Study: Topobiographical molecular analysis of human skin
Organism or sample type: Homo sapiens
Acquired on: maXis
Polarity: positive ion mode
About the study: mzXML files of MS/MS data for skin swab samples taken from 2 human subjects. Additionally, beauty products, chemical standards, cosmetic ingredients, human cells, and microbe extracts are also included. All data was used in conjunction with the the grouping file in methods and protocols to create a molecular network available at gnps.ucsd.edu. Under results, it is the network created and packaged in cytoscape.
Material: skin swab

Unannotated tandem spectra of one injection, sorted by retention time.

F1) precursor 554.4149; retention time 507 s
551.4061 (999), 550.9055 (565), 551.9073 (441), 543.3946 (181), 542.3914 (172), 552.4077 (161), 542.8915 (141), 173.1548 (105), 243.1720 (90), 231.1953 (74), 301.2177 (63), 115.1117 (58), 214.1545 (55), 543.8955 (52), 215.1680 (44), 244.1805 (41), 301.7224 (41), 272.1977 (40), 359.2527 (38), 117.0897 (36), 185.1335 (35), 389.2455 (35)

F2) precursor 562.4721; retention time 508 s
553.9308 (999), 554.9294 (883), 559.3953 (824), 560.3460 (557), 231.1913 (522), 558.8955 (511), 554.4252 (488), 540.4035 (418), 560.8966 (372), 249.1553 (360), 559.8972 (349), 115.1118 (337), 529.0617 (313), 173.1584 (290), 539.9043 (290), 552.3934 (290), 233.1776 (279), 251.1489 (279), 550.3860 (279), 155.1072 (267), 174.1630 (267), 175.1349 (267)

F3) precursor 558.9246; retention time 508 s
550.8750 (999), 553.9319 (561), 173.1534 (520), 280.6911 (500), 539.9163 (438), 550.3743 (428), 251.1646 (387), 115.1103 (377), 555.3924 (367), 185.0188 (275), 252.1676 (265), 175.1613 (255), 281.1889 (255), 309.2038 (255), 134.9998 (234), 174.0657 (234), 365.1402 (234), 521.4024 (234), 554.4260 (234), 551.3956 (224), 338.2218 (214), 551.8834 (214)

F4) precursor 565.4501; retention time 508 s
562.9448 (999), 562.4403 (793), 554.9338 (400), 563.4465 (329), 554.4244 (274), 562.3711 (270), 563.9482 (194), 540.4111 (159), 561.8686 (159), 553.9272 (139), 173.1555 (135), 231.1959 (131), 337.1080 (115), 298.7476 (107), 301.7240 (103), 117.0884 (99), 150.9777 (99), 181.9433 (99), 269.7459 (99), 328.2528 (87), 562.8718 (87), 342.2860 (83)

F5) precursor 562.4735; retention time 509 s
554.4343 (999), 553.9293 (962), 550.8804 (784), 173.1521 (688), 117.0932 (547), 559.8935 (547), 551.3815 (510), 560.8671 (488), 231.1958 (473), 558.8917 (459), 554.9305 (437), 560.4023 (437), 559.3932 (377), 115.1121 (355), 560.3631 (340), 550.3769 (259), 559.5379 (252), 289.2360 (244), 174.1586 (237), 539.9146 (215), 243.1850 (207), 490.1347 (207)

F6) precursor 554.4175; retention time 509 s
551.4064 (999), 551.9078 (724), 550.9056 (628), 542.8929 (273), 552.4088 (206), 543.3950 (203), 542.3929 (165), 243.1748 (120), 173.1530 (119), 214.1551 (103), 301.2150 (86), 272.1970 (82), 115.1122 (70), 272.6971 (70), 117.0905 (68), 543.8946 (64), 231.1948 (53), 371.2391 (40), 330.2403 (36), 301.7183 (36), 552.9088 (31), 544.3936 (31)

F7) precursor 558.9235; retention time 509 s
550.8879 (999), 550.3800 (780), 553.8806 (417), 173.1520 (395), 117.0903 (351), 251.1584 (318), 280.1864 (296), 376.8581 (296), 405.2673 (296), 555.8793 (286), 174.1393 (275), 435.2893 (275), 551.8751 (275), 557.3977 (275), 338.2300 (264), 539.9260 (264), 554.4138 (264), 551.3735 (252), 271.1290 (242), 303.8413 (242), 445.4566 (242), 405.3287 (231)

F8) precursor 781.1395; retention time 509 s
115.1126 (999), 173.1516 (956), 777.5661 (807), 231.1940 (765), 447.1325 (553), 409.1067 (510), 541.8143 (489), 773.1024 (489), 391.2816 (467), 514.2725 (467), 657.4005 (467), 109.1018 (425), 279.2321 (425), 553.3801 (425), 779.5890 (425), 232.1941 (404), 437.8815 (404), 699.4496 (404), 714.9991 (404), 763.8048 (404), 778.4961 (404), 778.5752 (298)

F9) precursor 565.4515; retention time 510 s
562.9457 (999), 562.4425 (736), 563.4460 (322), 554.4316 (181), 554.9360 (138), 553.9340 (137), 539.9138 (98), 563.9488 (87), 231.1915 (68), 540.4128 (68), 289.2375 (67), 562.8704 (65), 562.3723 (64), 117.0894 (62), 563.3781 (57), 173.1536 (56), 561.8649 (56), 347.2755 (49), 272.2039 (40), 540.3575 (40), 291.2117 (38), 371.7807 (38)

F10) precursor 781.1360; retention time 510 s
115.1120 (999), 481.3581 (591), 723.0546 (530), 231.1927 (510), 417.1929 (489), 553.8787 (489), 743.0787 (489), 101.0951 (469), 412.8026 (469), 115.0749 (449), 291.2117 (449), 487.3192 (449), 627.3649 (449), 116.1151 (428), 117.0874 (428), 159.1382 (428), 298.7374 (428), 507.4333 (428), 347.2806 (408), 772.0837 (408), 118.0953 (387), 161.1118 (387)

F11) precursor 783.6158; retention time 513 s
780.5963 (999), 781.0961 (994), 781.5970 (608), 782.1039 (232), 173.1527 (196), 772.0790 (125), 117.0908 (117), 773.0806 (99), 429.2857 (94), 115.1115 (89), 780.9297 (78), 781.3185 (73), 523.3954 (70), 618.9919 (60), 740.7173 (60), 157.0595 (57), 185.1378 (57), 194.9990 (57), 235.0627 (57), 303.1762 (57), 376.8889 (57), 356.7812 (55)

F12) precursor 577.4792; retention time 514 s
568.9303 (999), 570.4384 (662), 299.2390 (571), 571.4082 (545), 569.9334 (389), 243.1785 (376), 241.2045 (350), 298.7370 (337), 507.8672 (324), 569.4384 (324), 461.3478 (298), 150.0239 (285), 241.9245 (285), 290.2283 (285), 327.7557 (285), 494.7711 (285), 173.1542 (272), 270.2227 (272), 365.9382 (272), 385.2444 (272), 575.8069 (272), 115.1132 (259)

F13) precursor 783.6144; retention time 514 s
780.5943 (999), 781.0995 (954), 781.5979 (444), 782.0974 (308), 173.1536 (135), 115.1132 (79), 117.0911 (79), 118.0930 (71), 772.5705 (58), 157.1219 (55), 389.2531 (55), 233.1772 (54), 231.1965 (49), 243.1723 (45), 216.1693 (44), 347.2839 (44), 773.0905 (44), 779.5329 (44), 781.8493 (44), 185.1322 (42), 774.5584 (42), 372.2481 (41)

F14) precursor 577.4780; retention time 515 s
568.9329 (999), 569.4348 (612), 173.1536 (335), 298.7387 (315), 569.9394 (268), 327.7628 (215), 387.3152 (201), 117.0892 (196), 175.1303 (186), 571.4202 (186), 269.7121 (182), 270.7261 (143), 571.9021 (139), 290.2346 (129), 164.1108 (124), 405.3268 (124), 233.1739 (120), 301.2178 (120), 99.0801 (115), 336.7683 (115), 116.1191 (110), 369.2659 (110)

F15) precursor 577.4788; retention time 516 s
568.9334 (999), 569.4371 (589), 571.4108 (257), 571.9110 (248), 569.9371 (216), 173.1527 (209), 231.1938 (155), 115.1117 (130), 117.0905 (122), 327.7676 (112), 298.7404 (101), 572.4246 (88), 233.1749 (85), 570.4363 (79), 269.7189 (74), 510.8754 (70), 270.2245 (67), 337.1078 (67), 175.1318 (61), 301.2152 (61), 347.2832 (59), 569.3857 (59)

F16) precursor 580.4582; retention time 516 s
577.9519 (999), 578.4502 (648), 577.4474 (646), 569.4348 (519), 568.9315 (409), 173.1516 (337), 578.9520 (262), 231.1943 (208), 269.7205 (180), 298.7463 (173), 571.4122 (164), 572.4163 (164), 569.9333 (143), 117.0891 (117), 301.2175 (112), 328.2621 (98), 443.8421 (98), 214.1549 (94), 571.9109 (94), 115.1100 (89), 299.2390 (89), 349.2764 (84)

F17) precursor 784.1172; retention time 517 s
781.0966 (999), 781.5978 (880), 780.5916 (773), 782.1017 (271), 115.1118 (186), 782.5989 (171), 231.1924 (169), 173.1544 (152), 117.0933 (90), 175.1355 (62), 174.1529 (57), 233.1720 (54), 327.7615 (54), 371.2475 (53), 429.2742 (50), 405.3170 (47), 445.3158 (47), 387.2723 (44), 487.3250 (43), 780.6893 (43), 679.4537 (42), 659.4506 (40)

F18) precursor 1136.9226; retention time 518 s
1120.4634 (999), 117.0907 (961), 405.3197 (884), 391.8242 (845), 115.1063 (768), 231.1942 (768), 233.1704 (768), 327.8242 (768), 367.8767 (768), 480.8693 (768), 441.1364 (730), 869.8222 (730), 1117.1051 (730), 1119.8019 (500), 1120.8483 (500)

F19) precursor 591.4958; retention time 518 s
587.9134 (999), 582.9464 (963), 588.9133 (890), 588.4019 (818), 569.9364 (690), 365.1361 (636), 313.2631 (490), 309.7051 (472), 579.9052 (454), 587.7490 (454), 452.8425 (436), 315.2120 (418), 345.1606 (418), 437.2199 (418), 583.4958 (418), 115.0791 (400), 117.0896 (400), 368.8231 (400), 454.3033 (400), 173.1567 (381), 174.1496 (381), 216.9242 (381)

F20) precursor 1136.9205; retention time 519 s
115.1117 (999), 173.1554 (775), 231.1962 (572), 289.2394 (359), 115.0770 (325), 1120.8157 (325), 227.9570 (269), 224.8876 (258), 381.1116 (258), 721.7824 (258), 599.3838 (247), 870.3972 (247), 539.3964 (225), 175.1323 (213), 638.7699 (213), 1134.7506 (213), 117.0936 (191), 947.6735 (180), 1129.8707 (157)

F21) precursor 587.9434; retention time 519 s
579.3986 (999), 582.9471 (908), 173.1551 (727), 579.9058 (636), 397.2623 (532), 584.4084 (454), 586.0923 (454), 583.4452 (441), 586.4178 (415), 231.1919 (389), 284.2343 (350), 301.2200 (350), 568.9233 (350), 249.0674 (337), 309.2191 (337), 281.1856 (311), 347.2710 (298), 576.4577 (285), 117.0905 (272), 232.2000 (272), 563.7689 (272), 583.9432 (272)

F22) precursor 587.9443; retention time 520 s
582.9512 (999), 579.4001 (948), 583.4449 (824), 579.9023 (752), 580.4161 (607), 289.2360 (505), 115.1102 (494), 582.4066 (463), 580.8962 (443), 569.4338 (433), 584.4118 (391), 281.6893 (278), 117.0904 (268), 521.3152 (268), 298.7443 (257), 405.3149 (257), 502.7327 (247), 237.0788 (237), 310.1919 (237), 347.2819 (237), 573.7593 (237), 586.4439 (237)

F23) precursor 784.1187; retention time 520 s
781.0959 (999), 780.5950 (564), 781.5971 (542), 782.0983 (183), 173.1533 (132), 115.1112 (90), 231.1959 (78), 175.1332 (76), 117.0901 (58), 772.5865 (44), 371.2403 (42), 405.3159 (37), 347.2784 (35), 233.1746 (34), 269.7225 (34), 427.3046 (33), 782.6009 (33), 487.3310 (32), 737.4965 (31), 174.1548 (31), 774.5605 (29), 369.2664 (28)

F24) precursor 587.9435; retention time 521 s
173.1533 (999), 579.3953 (732), 115.1118 (543), 579.8974 (496), 583.4009 (464), 580.3997 (456), 117.0912 (441), 233.1758 (441), 583.4536 (409), 347.2812 (315), 583.9028 (299), 174.1583 (275), 568.9274 (275), 337.1043 (260), 582.9538 (260), 232.2090 (252), 582.9061 (252), 249.2054 (244), 175.1350 (236), 328.2562 (220), 271.1371 (212), 580.9196 (212)

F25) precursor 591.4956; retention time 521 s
173.1532 (999), 588.9079 (929), 582.9500 (924), 583.4501 (912), 588.4125 (796), 587.9078 (668), 231.1940 (436), 569.4384 (389), 365.2882 (273), 568.9285 (261), 115.1119 (244), 583.9507 (244), 589.4140 (244), 589.9083 (244), 289.2364 (227), 571.4110 (221), 580.3953 (221), 117.0913 (215), 589.3737 (215), 175.1336 (192), 579.8959 (192), 589.7441 (180)

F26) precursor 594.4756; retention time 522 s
591.9649 (999), 591.4640 (865), 592.4637 (544), 583.4512 (148), 590.8862 (148), 173.1529 (146), 592.9725 (140), 582.9518 (96), 583.9507 (89), 175.1317 (87), 231.1956 (76), 568.9307 (70), 591.3939 (61), 289.2409 (48), 569.4356 (47), 233.1709 (45), 270.2213 (42), 232.1988 (40), 115.1091 (36), 584.4542 (35), 592.0845 (35), 584.9572 (31)

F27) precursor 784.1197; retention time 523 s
781.0959 (999), 780.5942 (705), 781.5970 (616), 782.1002 (340), 173.1537 (250), 115.1099 (157), 117.0905 (115), 231.1942 (107), 429.2822 (80), 772.5827 (73), 772.0833 (67), 175.1359 (57), 232.1956 (50), 782.5977 (42), 773.0828 (39), 174.1570 (34), 233.1746 (34), 203.1702 (31), 270.2185 (31), 311.2181 (31), 299.2407 (29), 371.2354 (28)

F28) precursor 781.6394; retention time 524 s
173.1535 (999), 115.1115 (334), 231.1947 (270), 117.0895 (260), 233.1749 (198), 772.5869 (197), 175.1326 (163), 174.1581 (160), 289.2381 (122), 772.0726 (118), 298.7405 (113), 115.0761 (106), 291.2194 (106), 487.3222 (96), 543.3840 (84), 347.2792 (77), 157.1226 (71), 429.2843 (67), 737.5031 (64), 311.2207 (63), 116.1158 (61), 234.1770 (60)

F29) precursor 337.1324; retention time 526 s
252.8808 (999), 302.1731 (908)

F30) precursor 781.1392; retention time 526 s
173.1531 (999), 115.1116 (491), 117.0908 (485), 231.1954 (292), 233.1757 (235), 772.5825 (166), 175.1325 (132), 157.1238 (118), 289.2381 (99), 174.1563 (98), 737.5010 (87), 291.2171 (84), 772.0823 (84), 118.0937 (82), 116.1143 (72), 773.0785 (69), 773.5803 (65), 347.2790 (64), 619.4397 (63), 298.7431 (58), 405.3187 (58)

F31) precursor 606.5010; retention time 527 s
597.9549 (999), 598.4556 (606), 598.9567 (187), 173.1523 (180), 231.1966 (158), 600.4313 (155), 327.7656 (148), 233.1725 (126), 601.4409 (126), 270.2223 (114), 272.1975 (107), 600.9373 (107), 298.7416 (99), 540.4180 (95), 405.3256 (90), 269.7177 (87), 289.2387 (87), 241.2009 (73), 386.3020 (65), 414.8209 (65), 100.0842 (63), 141.1163 (61)

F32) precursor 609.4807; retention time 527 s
606.9717 (999), 606.4697 (860), 607.4734 (715), 598.4550 (370), 597.9565 (367), 173.1525 (248), 598.9613 (228), 117.0916 (225), 607.9771 (200), 115.1104 (189), 600.9324 (178), 269.7167 (139), 243.1755 (125), 600.4337 (120), 175.1293 (111), 301.2134 (106), 328.2604 (103), 231.1948 (95), 291.2119 (84), 599.4684 (84), 341.0660 (78), 367.2560 (78)

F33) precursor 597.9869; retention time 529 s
173.1533 (999), 269.7184 (476), 231.1948 (460), 117.0893 (422), 233.1750 (409), 115.1108 (406), 327.7558 (317), 289.2389 (295), 298.7391 (282), 328.2535 (213), 241.2012 (197), 270.7201 (194), 272.2008 (194), 356.7774 (187), 301.2126 (184), 301.7188 (184), 174.1569 (168), 347.2801 (165), 330.2400 (146), 385.8000 (146), 214.1565 (143), 386.3093 (133)

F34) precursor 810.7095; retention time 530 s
145.1216 (999), 289.2382 (461), 217.1794 (443), 361.2968 (218), 146.1277 (164), 793.6404 (164), 290.2430 (153), 218.1853 (142), 794.6501 (138), 505.4047 (116), 434.3510 (109), 337.1022 (102), 433.3470 (98), 506.4137 (98), 301.7171 (87), 611.9142 (87), 291.2422 (84), 435.3680 (80), 463.8411 (76), 161.0941 (73), 173.1541 (73), 217.1469 (73)

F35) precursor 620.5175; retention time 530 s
617.4371 (999), 617.9397 (782), 612.4747 (743), 115.1113 (717), 612.9785 (615), 173.1524 (525), 618.4342 (525), 613.9716 (474), 616.9250 (359), 107.9676 (346), 609.4106 (346), 611.9659 (346), 608.9308 (333), 618.3913 (333), 484.8494 (320), 175.1376 (307), 231.1919 (295), 608.4126 (295), 612.5734 (295), 613.5875 (295), 617.8015 (295), 618.4776 (295)

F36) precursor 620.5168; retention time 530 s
611.9727 (999), 617.4322 (999), 617.9364 (961), 117.0901 (764), 616.9290 (651), 618.4395 (605), 173.1561 (552), 115.1098 (469), 612.4712 (424), 289.2335 (378), 174.1522 (295), 612.9667 (257), 600.4282 (242), 609.9285 (235), 609.4263 (227), 597.9588 (219), 598.9552 (219), 608.9207 (212), 238.1881 (204), 407.2265 (197), 370.7881 (189), 618.1219 (189)

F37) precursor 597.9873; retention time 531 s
173.1534 (999), 115.1118 (592), 269.7179 (574), 298.7406 (434), 231.1945 (423), 117.0904 (383), 233.1755 (269), 327.7611 (254), 272.1960 (208), 301.2190 (203), 347.2788 (174), 241.2000 (172), 270.2216 (158), 385.8045 (158), 291.2204 (151), 214.1529 (148), 243.1773 (137), 289.2352 (134), 174.1552 (132), 175.1318 (126), 405.3215 (126), 328.7634 (123)

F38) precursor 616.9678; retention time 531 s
612.4731 (999), 611.9706 (950), 608.4117 (851), 173.1508 (617), 115.1158 (530), 608.9276 (382), 137.1109 (345), 175.1270 (333), 280.1862 (321), 310.7276 (321), 298.7337 (308), 231.1978 (296), 604.9208 (296), 118.0951 (284), 454.8204 (284), 605.4392 (284), 337.0991 (271), 612.9448 (271), 613.4313 (271), 613.9384 (271), 540.9164 (259), 589.4371 (259)

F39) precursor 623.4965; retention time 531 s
620.4810 (999), 620.9860 (877), 621.4852 (575), 611.9693 (161), 621.9894 (152), 173.1512 (127), 620.9113 (97), 612.9645 (96), 231.1960 (80), 620.4174 (60), 598.4621 (58), 617.4675 (57), 612.4697 (55), 619.8981 (55), 233.1732 (53), 115.1100 (47), 232.1938 (46), 613.4778 (43), 621.4058 (43), 597.9481 (42), 117.0951 (41), 359.9463 (38)

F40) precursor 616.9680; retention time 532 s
611.9710 (999), 173.1518 (487), 597.9506 (378), 608.4232 (378), 613.4310 (347), 115.1119 (269), 612.4723 (264), 612.9263 (248), 608.9119 (233), 231.1954 (212), 117.0912 (207), 612.9918 (197), 614.4750 (176), 598.4606 (171), 243.9390 (150), 307.2575 (145), 309.7088 (140), 584.5196 (140), 521.3160 (135), 613.9420 (129), 198.1573 (124), 367.2463 (124)

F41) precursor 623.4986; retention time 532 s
620.4835 (999), 620.9883 (757), 621.4875 (509), 621.9889 (159), 173.1530 (142), 612.4738 (79), 611.9730 (76), 117.0926 (59), 612.9726 (53), 620.9065 (51), 620.4116 (50), 619.9121 (47), 115.1125 (40), 175.1348 (39), 231.1957 (39), 405.3243 (39), 621.4074 (36), 621.5568 (35), 157.1268 (34), 597.9472 (32), 600.9446 (31), 619.7393 (30)

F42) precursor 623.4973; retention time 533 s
620.9847 (999), 620.4851 (842), 621.4859 (466), 621.9897 (245), 173.1538 (102), 611.9715 (92), 619.9130 (75), 620.4116 (71), 612.4725 (57), 231.1949 (56), 115.1114 (46), 597.9556 (44), 598.4622 (41), 619.4463 (38), 620.9203 (32), 115.0781 (31), 269.7200 (31), 612.9641 (31), 174.1568 (29), 117.0920 (25), 289.2321 (24), 405.3164 (23)

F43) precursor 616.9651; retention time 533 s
608.9197 (999), 608.4179 (826), 611.9717 (647), 173.1544 (539), 115.1105 (503), 613.9299 (503), 609.4277 (417), 117.0897 (395), 612.4727 (359), 612.9708 (331), 613.4285 (309), 598.4700 (302), 231.1924 (259), 503.2896 (252), 289.2406 (244), 233.1745 (237), 613.9753 (230), 309.2083 (223), 605.4511 (208), 614.4717 (201), 367.2673 (194), 327.7614 (187)

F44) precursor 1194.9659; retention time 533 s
269.8702 (999), 612.7657 (999), 782.7625 (999), 1178.0668 (999), 173.1543 (954), 429.7901 (954), 1181.0371 (954), 117.0906 (909), 123.9366 (909), 347.2770 (863), 787.5758 (863), 897.6183 (863), 611.4276 (817), 314.9166 (772)

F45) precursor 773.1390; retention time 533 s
173.1541 (999), 231.1940 (946), 115.1109 (825), 357.2805 (644), 233.1737 (530), 117.0918 (462), 298.7386 (432), 269.7220 (416), 359.7620 (386), 175.1330 (363), 289.2393 (356), 415.3231 (356), 243.1758 (341), 299.2450 (318), 272.1935 (295), 356.7815 (288), 611.9205 (280), 116.1152 (272), 270.2198 (272), 157.1269 (257), 611.4315 (257), 327.7663 (250)

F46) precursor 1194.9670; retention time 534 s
611.9436 (999), 236.1949 (964), 778.8063 (758), 1048.0166 (723), 173.1533 (689), 744.3849 (689), 691.7308 (654), 846.4856 (654), 1102.7717 (654), 1106.7301 (654)

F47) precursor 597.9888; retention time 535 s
173.1539 (999), 115.1112 (423), 231.1956 (407), 269.7195 (407), 298.7403 (345), 117.0905 (246), 270.2207 (209), 272.1982 (209), 243.1753 (202), 327.7619 (189), 233.1745 (188), 356.7813 (178), 241.1987 (168), 289.2376 (147), 214.1549 (135), 175.1332 (110), 301.2184 (108), 347.2801 (100), 174.1569 (96), 405.3211 (94), 299.2415 (88), 251.1852 (87)

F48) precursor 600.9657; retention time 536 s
173.1531 (999), 598.4578 (640), 597.9531 (628), 598.9589 (507), 231.1953 (431), 269.7185 (373), 115.1109 (356), 272.1952 (267), 233.1739 (264), 243.1763 (212), 214.1552 (207), 289.2380 (189), 298.7403 (185), 117.0910 (166), 599.4565 (143), 270.2204 (140), 175.1336 (129), 347.2776 (115), 327.7618 (104), 301.2191 (99), 174.1568 (97), 356.7840 (97)

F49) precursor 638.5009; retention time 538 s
635.9886 (999), 635.4884 (774), 636.4909 (358), 626.9789 (245), 627.4761 (184), 636.9949 (112), 283.2647 (97), 327.7632 (89), 627.9817 (89), 173.1542 (84), 328.2673 (84), 175.1323 (77), 182.9021 (74), 405.3220 (74), 231.1942 (69), 270.2198 (66), 385.7997 (66), 471.8872 (66), 633.8002 (64), 117.0896 (61), 155.1048 (61), 236.9319 (61)

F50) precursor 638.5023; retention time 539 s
635.4901 (999), 635.9923 (855), 636.4914 (429), 636.9912 (166), 626.9771 (157), 173.1537 (105), 117.0911 (97), 115.1107 (85), 627.4792 (71), 289.2341 (66), 231.1947 (64), 214.1494 (60), 371.2423 (50), 291.2250 (48), 628.4832 (39), 629.9536 (39), 175.1340 (37), 270.2187 (37), 630.4451 (37), 327.7621 (35), 429.2798 (35), 621.7261 (33)

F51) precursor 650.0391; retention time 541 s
648.4314 (999), 337.1054 (905), 646.4547 (718), 647.4604 (577), 642.0110 (531), 338.1058 (453), 646.9420 (453), 226.9529 (421), 524.2764 (375), 527.1071 (375), 566.3029 (375), 640.9888 (375), 310.8614 (359), 123.9387 (343), 157.1220 (328), 249.0647 (328), 314.2568 (328), 290.2290 (312), 369.7866 (312), 413.2596 (312), 631.5057 (312), 645.9464 (312)

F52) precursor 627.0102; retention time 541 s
173.1541 (999), 231.1953 (736), 115.1111 (552), 269.7173 (480), 272.1967 (480), 298.7397 (417), 327.7591 (371), 233.1744 (352), 117.0894 (312), 243.1753 (286), 291.2169 (286), 623.4726 (286), 270.2225 (279), 624.7908 (279), 357.2776 (276), 116.1156 (246), 214.1527 (240), 625.4683 (237), 175.1331 (233), 618.1370 (230), 356.7846 (217), 347.2826 (184)

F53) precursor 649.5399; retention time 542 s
646.4548 (999), 646.9590 (777), 647.4584 (444), 640.9878 (407), 173.1500 (370), 641.5001 (370), 337.1003 (352), 626.9619 (333), 637.9221 (333), 647.9565 (315), 645.9577 (296), 338.1129 (259), 643.4370 (259), 252.1615 (250), 231.1908 (240), 463.3706 (231), 390.8101 (222), 641.7789 (222), 117.0912 (203), 175.1325 (203), 251.1554 (203), 309.3067 (203)

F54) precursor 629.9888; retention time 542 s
626.9751 (999), 627.4761 (844), 173.1531 (789), 627.9772 (594), 231.1963 (462), 269.7194 (445), 628.4711 (422), 115.1109 (385), 117.0901 (382), 233.1750 (333), 327.7631 (244), 272.1967 (241), 175.1311 (230), 232.1932 (227), 328.2612 (221), 298.7419 (215), 270.2246 (207), 385.8014 (190), 289.2350 (187), 243.1773 (181), 347.2764 (175), 174.1548 (138)

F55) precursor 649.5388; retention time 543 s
646.4617 (999), 641.4957 (504), 646.9543 (472), 645.9557 (445), 337.1002 (350), 640.9919 (334), 647.4563 (249), 115.1095 (200), 231.1940 (177), 637.9431 (128), 637.4341 (121), 173.1536 (115), 117.0905 (111), 647.9534 (111), 289.2377 (105), 627.4844 (105), 638.4365 (102), 338.1042 (95), 626.9816 (95), 174.1594 (92), 243.1726 (92), 269.7166 (92)

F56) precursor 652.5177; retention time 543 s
649.5045 (999), 650.0092 (777), 650.5089 (668), 651.0087 (200), 337.1026 (120), 173.1511 (117), 648.9415 (117), 649.4288 (102), 117.0896 (96), 627.4735 (80), 231.1997 (67), 650.4321 (64), 640.9893 (62), 641.9991 (53), 233.1797 (52), 641.4933 (43), 649.9358 (36), 366.3076 (33), 627.9893 (33), 647.1456 (33), 99.0763 (30), 642.5028 (30)

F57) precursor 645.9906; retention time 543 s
640.9987 (999), 173.1533 (941), 642.4553 (724), 115.0792 (666), 637.4373 (637), 642.9690 (594), 175.1271 (579), 641.4916 (579), 638.4424 (565), 117.0906 (521), 231.1911 (521), 637.9363 (492), 641.9379 (420), 354.2136 (405), 367.2481 (405), 170.1172 (376), 365.1378 (376), 639.7453 (376), 643.6232 (362), 107.9688 (347), 116.1159 (347), 219.2055 (347)

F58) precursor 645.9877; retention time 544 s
173.1531 (999), 642.4569 (782), 637.4435 (756), 640.9892 (721), 641.4946 (625), 641.9491 (625), 115.1120 (591), 642.9771 (469), 117.0891 (408), 337.1047 (365), 626.9763 (365), 643.4898 (304), 231.1944 (296), 579.8188 (269), 637.9443 (269), 107.9688 (261), 175.1312 (252), 405.3275 (243), 237.0803 (235), 643.4495 (235), 367.2863 (226)

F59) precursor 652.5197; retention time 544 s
650.0079 (999), 649.5048 (953), 650.5082 (508), 651.0091 (138), 641.4951 (97), 173.1541 (95), 115.1111 (72), 626.9783 (62), 648.9286 (62), 649.4359 (59), 231.1948 (49), 627.4701 (43), 640.9888 (41), 649.9487 (38), 289.2382 (33), 337.1023 (33), 648.4231 (33), 650.4170 (33), 292.2204 (28), 117.0894 (26), 644.4871 (23), 255.2300 (21)

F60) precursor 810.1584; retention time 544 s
640.4429 (999), 233.1726 (802), 173.1532 (772), 175.1317 (560), 231.1923 (500), 641.4464 (469), 804.5555 (469), 640.9592 (439), 115.1137 (394), 427.3040 (363), 308.2447 (348), 641.9450 (333), 803.5746 (333), 115.0782 (318), 157.1219 (318), 357.2849 (318), 649.4320 (318), 803.5182 (318), 174.1551 (303), 193.1407 (303), 289.2440 (303), 779.6063 (303)
